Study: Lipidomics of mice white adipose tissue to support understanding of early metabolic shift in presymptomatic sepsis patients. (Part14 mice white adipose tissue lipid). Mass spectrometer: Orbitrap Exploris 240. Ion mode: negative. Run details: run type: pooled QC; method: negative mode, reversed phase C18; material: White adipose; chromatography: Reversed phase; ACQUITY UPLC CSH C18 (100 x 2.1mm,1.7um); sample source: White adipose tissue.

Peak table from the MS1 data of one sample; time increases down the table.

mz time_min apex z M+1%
934.128 6.20 3.4e5 - -
863.163 6.21 1.0e6 1 74
804.195 6.21 9.2e5 - -
1018.086 6.21 4.5e5 - -
960.132 6.21 4.1e5 - -
972.097 6.21 3.9e5 - -
1008.148 6.21 3.5e5 - -
1027.118 6.21 2.7e5 - -
976.134 6.22 2.5e6 1 90
782.535 6.22 6.5e5 - -
961.071 6.23 1.9e6 - -
762.529 6.23 4.2e5 - -
929.132 6.23 3.5e5 - -
668.143 6.23 2.6e5 - -
971.101 6.24 8.6e5 - -
805.196 6.24 4.9e5 - -
981.076 6.24 3.5e5 - -
786.469 6.24 3.2e5 - -
249.978 6.25 2.9e5 - -
667.141 6.25 2.7e5 - -
242.943 6.26 4.6e5 - -
742.154 6.26 3.7e5 - -
567.087 6.27 3.7e5 - -
417.071 6.29 8.0e5 - -
816.070 6.29 6.7e5 - -
235.926 6.29 4.1e5 - -
639.127 6.30 2.2e6 1 49
830.094 6.30 2.1e6 1 41
800.544 6.30 1.6e6 1 41
755.175 6.30 1.1e6 - -
731.091 6.30 1.0e6 - -
773.145 6.30 4.4e5 - -
774.068 6.30 4.2e5 - -
1421.264 6.31 9.9e5 1 74
731.242 6.31 9.6e5 - -
389.076 6.31 6.8e5 - -
1420.260 6.31 5.8e5 - -
768.188 6.31 5.3e5 - -
773.204 6.31 4.3e5 - -
595.058 6.31 4.2e5 - -
834.117 6.31 3.6e5 - -
833.119 6.31 3.0e5 - -
756.174 6.32 8.7e5 - -
757.173 6.32 8.0e5 - -
871.533 6.32 6.4e5 - -
1020.018 6.32 5.3e5 - -
772.147 6.32 4.1e5 - -
806.042 6.32 3.9e5 - -
766.095 6.32 3.8e5 - -
875.150 6.32 3.3e5 - -
833.041 6.32 3.1e5 - -
896.154 6.33 2.4e6 - -
803.101 6.33 1.8e6 1 76
898.152 6.33 6.1e5 - -
868.048 6.33 4.2e5 - -
812.544 6.33 3.7e5 - -
826.100 6.33 3.4e5 - -
656.068 6.33 3.1e5 - -
339.199 6.33 2.6e5 - -
822.062 6.34 2.5e6 1 40
829.095 6.34 2.4e6 - -
773.068 6.34 6.8e5 - -
849.112 6.34 5.6e5 1 75
655.068 6.34 4.2e5 - -
571.477 6.34 3.6e5 - -
843.540 6.34 3.2e5 - -
806.104 6.35 6.4e5 - -
1018.019 6.35 3.8e5 1 99
952.051 6.36 2.1e6 1 80
944.020 6.36 1.2e6 1 67
853.135 6.36 7.7e5 1 68
880.154 6.36 6.8e5 - -
877.129 6.36 6.4e5 - -
958.145 6.36 2.7e5 - -
956.146 6.36 2.7e5 - -
933.125 6.37 1.4e6 1 90
570.473 6.37 1.1e6 - -
1010.127 6.37 6.6e5 1 61
1009.137 6.37 6.2e5 - -
1007.148 6.37 4.7e5 - -
524.468 6.37 4.1e5 1 46
932.146 6.37 4.1e5 - -
1021.018 6.37 4.0e5 1 76
882.152 6.37 3.8e5 - -
929.131 6.37 3.7e5 - -
930.132 6.37 3.6e5 - -
962.077 6.38 1.7e6 1 69
942.022 6.38 8.2e5 1 76
1038.079 6.38 4.1e5 1 76
560.445 6.38 3.9e5 1 34
992.051 6.38 3.3e5 - -
712.492 6.39 6.7e5 1 44
1028.050 6.39 6.6e5 1 84
618.450 6.39 5.9e5 1 43
878.129 6.39 5.9e5 1 81
1008.149 6.39 4.9e5 - -
1102.068 6.39 3.8e5 1 83
713.146 6.40 5.9e5 1 66
967.172 6.40 5.2e5 1 86
206.973 6.41 1.4e6 - -
221.842 6.41 2.7e5 - -
892.085 6.42 3.7e5 - -
210.950 6.42 3.3e5 - -
256.955 6.42 3.2e5 - -
769.148 6.44 6.5e5 1 52
788.073 6.44 5.9e5 1 62
778.044 6.44 5.2e5 1 61
219.845 6.44 4.4e5 - -
979.131 6.45 4.6e5 1 47
873.159 6.45 4.2e5 - -
745.500 6.45 3.2e5 - -
894.084 6.45 3.1e5 1 60
893.087 6.46 2.6e5 - -
754.177 6.48 5.5e5 - -
955.122 6.48 2.6e5 - -
756.174 6.49 1.7e6 - -
816.070 6.49 1.4e6 1 68
827.101 6.49 5.6e5 - -
940.162 6.49 4.8e5 - -
887.052 6.49 2.7e5 - -
803.140 6.50 1.9e6 1 30
774.069 6.50 1.1e6 - -
831.044 6.50 9.8e5 - -
783.101 6.50 6.8e5 - -
777.062 6.50 4.7e5 - -
845.087 6.50 3.5e5 - -
773.143 6.51 9.0e5 - -
868.047 6.51 8.8e5 1 75
1425.258 6.51 7.1e5 - -
833.040 6.51 6.8e5 - -
1421.262 6.52 1.8e6 1 125
662.109 6.52 1.8e6 - -
612.133 6.52 1.3e6 - -
1420.263 6.52 1.1e6 - -
826.100 6.52 1.1e6 - -
896.083 6.52 9.0e5 1 67
844.146 6.52 8.0e5 - -
771.145 6.52 8.0e5 - -
227.493 6.52 7.1e5 - -
834.116 6.52 6.7e5 - -
766.095 6.52 6.3e5 - -
781.069 6.52 5.9e5 - -
769.188 6.52 4.9e5 - -
755.174 6.53 2.3e6 - -
773.068 6.53 1.7e6 - -
757.172 6.53 1.5e6 1 37
663.108 6.53 1.4e6 - -
806.041 6.53 1.0e6 - -
841.071 6.53 9.8e5 1 56
201.071 6.53 9.4e5 - -
879.077 6.53 8.7e5 - -
461.115 6.53 6.9e5 - -
751.159 6.54 2.3e6 1 55
843.148 6.54 8.1e5 - -
767.133 6.54 5.5e5 - -
611.132 6.55 2.3e6 - -
740.546 6.55 1.9e6 1 57
567.089 6.55 1.7e6 1 51
613.130 6.55 9.4e5 - -
775.065 6.57 1.5e6 1 55
203.074 6.57 1.4e6 - -
878.075 6.57 1.2e6 - -
729.219 6.57 5.9e5 - -
800.544 6.58 2.2e6 1 58
842.146 6.59 7.7e5 - -
827.102 6.59 5.3e5 - -
644.465 6.61 7.7e5 1 36
875.144 6.61 6.1e5 1 86
821.114 6.61 4.2e5 - -
849.111 6.62 9.8e5 1 86
590.197 6.62 6.1e5 - -
569.195 6.62 4.3e5 - -
544.194 6.62 3.5e5 - -
788.545 6.62 3.2e5 - -
550.182 6.63 2.0e6 1 26
215.868 6.63 5.3e5 - -
217.865 6.63 4.1e5 - -
421.226 6.63 3.2e5 - -
592.333 6.64 2.7e5 - -
556.218 6.65 2.0e6 1 34
880.213 6.65 9.1e5 - -
600.225 6.65 8.0e5 1 35
225.897 6.65 3.4e5 - -
571.192 6.65 2.8e5 - -
229.921 6.65 2.8e5 - -
221.025 6.66 6.5e5 - -
239.949 6.66 4.2e5 - -
789.143 6.66 2.7e5 1 57
249.978 6.67 4.8e5 - -
235.926 6.67 4.8e5 - -
224.027 6.67 2.9e5 - -
313.078 6.68 2.3e6 1 23
953.122 6.68 1.9e6 1 89
877.126 6.68 1.3e6 1 81
969.173 6.68 9.0e5 1 53
967.173 6.68 8.7e5 - -
968.174 6.68 8.6e5 - -
297.047 6.68 7.7e5 1 23
371.066 6.68 6.2e5 1 30
240.059 6.68 4.3e5 - -
387.097 6.68 4.0e5 1 31
241.056 6.68 3.5e5 - -
1043.171 6.68 2.6e5 1 77
1096.219 6.70 6.0e5 1 92
1095.218 6.70 4.3e5 - -
743.138 6.71 5.1e5 - -
762.469 6.71 3.1e5 1 48
815.553 6.72 8.4e5 1 47
877.524 6.72 5.1e5 1 48
1072.113 6.72 3.9e5 1 72
1080.144 6.72 3.6e5 1 100
1070.113 6.72 3.4e5 1 105
315.075 6.72 3.2e5 - -
737.537 6.72 2.8e5 - -
979.129 6.73 3.0e5 1 59
976.131 6.74 8.2e5 1 90
826.560 6.75 6.6e5 1 50
962.079 6.76 1.7e6 1 76
758.534 6.76 2.8e5 1 55
952.050 6.77 1.3e6 1 78
968.101 6.77 1.2e6 1 60
909.549 6.77 8.7e5 1 55
853.135 6.77 4.6e5 1 63
880.152 6.77 3.5e5 1 79
942.024 6.78 3.3e5 1 67
933.127 6.79 1.5e6 1 59
918.547 6.79 4.2e5 1 66
950.176 6.79 3.9e5 - -
738.507 6.80 1.0e6 1 49
967.103 6.80 9.6e5 - -
1037.097 6.80 3.1e5 - -
960.148 6.81 3.0e5 1 60
929.132 6.83 1.4e6 1 80
805.104 6.84 2.4e6 1 51
899.151 6.84 4.8e5 1 31
892.085 6.84 2.6e5 - -
1038.078 6.85 1.6e6 1 82
956.150 6.85 1.2e6 1 85
1034.042 6.85 2.9e5 - -
1031.047 6.86 1.8e6 - -
1011.128 6.87 1.5e6 1 52
1028.050 6.88 2.5e6 1 86
1010.138 6.89 1.9e6 - -
1020.018 6.89 1.4e6 1 71
1032.046 6.89 1.2e6 1 48
1018.021 6.89 1.1e6 1 72
750.529 6.89 9.4e5 1 46
958.072 6.89 9.1e5 1 69
956.071 6.89 8.0e5 1 72
720.497 6.92 6.7e5 - -
782.637 6.97 1.3e6 1 47
721.500 6.97 2.9e5 - -
876.575 6.98 8.1e5 1 59
1102.067 6.98 5.4e5 1 84
1026.067 6.98 4.9e5 1 82
1036.097 6.98 3.5e5 - -
967.173 6.99 6.3e5 - -
968.173 6.99 6.3e5 1 88
1083.151 6.99 4.0e5 1 78
1112.096 6.99 3.1e5 1 101
1081.164 7.00 3.0e5 1 89
877.124 7.01 8.8e5 1 79
788.545 7.01 3.4e5 1 48
834.529 7.03 2.2e6 1 58
219.845 7.03 7.3e5 - -
221.842 7.03 4.8e5 - -
205.840 7.06 4.1e5 - -
207.837 7.06 4.1e5 - -
887.065 7.13 6.4e5 - -
906.502 7.14 5.5e5 1 49
844.532 7.15 1.1e6 1 40
859.198 7.15 7.2e5 1 73
572.489 7.15 3.3e5 1 45
863.161 7.17 1.8e6 1 86
888.059 7.17 1.5e6 1 54
886.060 7.17 1.0e6 - -
815.232 7.17 8.1e5 1 81
732.497 7.17 5.7e5 1 47
920.163 7.17 5.5e5 1 68
930.199 7.17 5.1e5 1 88
956.104 7.17 4.1e5 1 89
974.489 7.17 3.4e5 - -
766.515 7.17 3.2e5 1 50
901.245 7.17 3.0e5 1 71
1000.131 7.17 2.6e5 1 89
904.125 7.18 4.2e5 1 68
854.140 7.18 3.3e5 - -
954.050 7.18 3.2e5 1 58
855.136 7.18 3.0e5 1 69
948.071 7.19 3.0e5 1 70
817.158 7.20 2.4e6 1 79
895.154 7.20 2.4e6 1 55
727.107 7.20 1.3e6 1 67
931.145 7.20 4.5e5 1 79
958.094 7.20 4.0e5 - -
962.078 7.20 3.8e5 1 66
952.051 7.20 3.2e5 - -
803.104 7.23 1.0e6 1 75
1009.145 7.23 5.5e5 1 50
953.536 7.23 5.0e5 1 56
1029.052 7.23 2.7e5 1 93
1015.507 7.24 3.3e5 1 54
1038.079 7.24 3.2e5 1 76
801.126 7.26 3.2e5 1 78
371.066 7.27 1.0e6 1 29
445.084 7.27 3.6e5 1 38
946.203 7.27 2.9e5 - -
1095.218 7.27 2.9e5 1 90
297.047 7.28 1.3e6 - -
945.202 7.28 3.1e5 - -
298.047 7.28 3.0e5 - -
976.132 7.30 8.4e5 1 79
956.517 7.30 5.7e5 1 54
1027.230 7.30 5.1e5 1 97
962.534 7.30 2.8e5 1 44
894.547 7.32 1.1e6 1 55
256.955 7.32 5.4e5 - -
210.950 7.33 7.3e5 - -
816.531 7.33 3.6e5 1 49
1024.504 7.33 3.0e5 - -
889.251 7.33 2.9e5 1 81
670.481 7.34 9.4e5 1 40
980.133 7.34 4.0e5 1 55
239.949 7.34 3.2e5 - -
760.513 7.34 2.9e5 1 50
803.196 7.35 1.5e6 1 79
221.025 7.35 5.7e5 1 8
871.183 7.35 3.0e5 1 75
967.174 7.36 4.1e5 1 89
493.242 7.36 3.2e5 1 29
299.002 7.36 2.7e5 - -
215.868 7.37 3.9e5 - -
221.842 7.38 4.1e5 - -
746.512 7.39 4.6e5 - -
720.496 7.41 6.4e5 1 54
219.845 7.41 6.1e5 - -
207.837 7.41 4.1e5 - -
205.840 7.41 3.4e5 - -
956.070 7.42 2.6e5 - -
1043.172 7.44 2.8e5 - -
914.027 7.46 7.5e5 1 57
912.030 7.46 5.2e5 1 85
1045.171 7.46 2.8e5 - -
747.516 7.47 8.1e5 1 42
892.171 7.47 5.8e5 - -
749.580 7.48 1.0e6 1 42
958.052 7.49 1.5e6 1 75
946.156 7.49 6.3e5 - -
655.090 7.49 5.0e5 - -
983.089 7.49 5.0e5 1 79
861.548 7.49 4.0e5 - -
939.104 7.49 3.5e5 - -
920.082 7.50 9.0e5 1 83
521.083 7.50 4.4e5 - -
946.086 7.50 3.6e5 - -
1000.089 7.50 3.1e5 1 91
1044.172 7.50 2.9e5 - -
788.523 7.51 2.5e6 1 51
968.086 7.51 1.8e6 1 68
951.180 7.51 1.6e6 1 42
859.184 7.51 1.3e6 1 72
956.053 7.51 6.6e5 - -
942.021 7.51 5.4e5 1 77
811.126 7.51 5.1e5 - -
972.081 7.51 5.1e5 1 60
812.128 7.51 4.3e5 1 76
862.553 7.51 4.2e5 - -
822.152 7.51 4.0e5 - -
887.109 7.51 2.8e5 - -
918.480 7.51 2.7e5 - -
920.562 7.51 2.7e5 - -
732.102 7.51 2.7e5 - -
930.113 7.53 1.2e6 1 77
580.495 7.53 9.4e5 1 46
745.049 7.53 7.5e5 - -
745.208 7.53 5.9e5 - -
918.206 7.53 3.9e5 1 70
856.133 7.53 3.1e5 - -
952.050 7.54 1.3e6 1 84
953.120 7.54 1.2e6 1 95
671.100 7.54 1.0e6 1 63
745.067 7.54 6.3e5 - -
203.074 7.54 4.0e5 - -
858.187 7.54 3.6e5 - -
745.024 7.54 3.4e5 - -
893.156 7.55 2.2e6 1 90
810.527 7.55 1.9e6 1 53
937.102 7.55 1.5e6 1 49
653.086 7.55 1.4e6 1 63
962.080 7.55 1.3e6 - -
203.087 7.55 1.2e6 - -
964.082 7.55 8.1e5 1 60
803.104 7.55 4.6e5 - -
839.185 7.55 4.5e5 - -
902.178 7.55 3.7e5 - -
567.087 7.55 3.2e5 - -
880.152 7.55 2.8e5 - -
881.154 7.55 2.8e5 1 78
982.087 7.56 6.2e5 - -
956.122 7.56 5.6e5 1 55
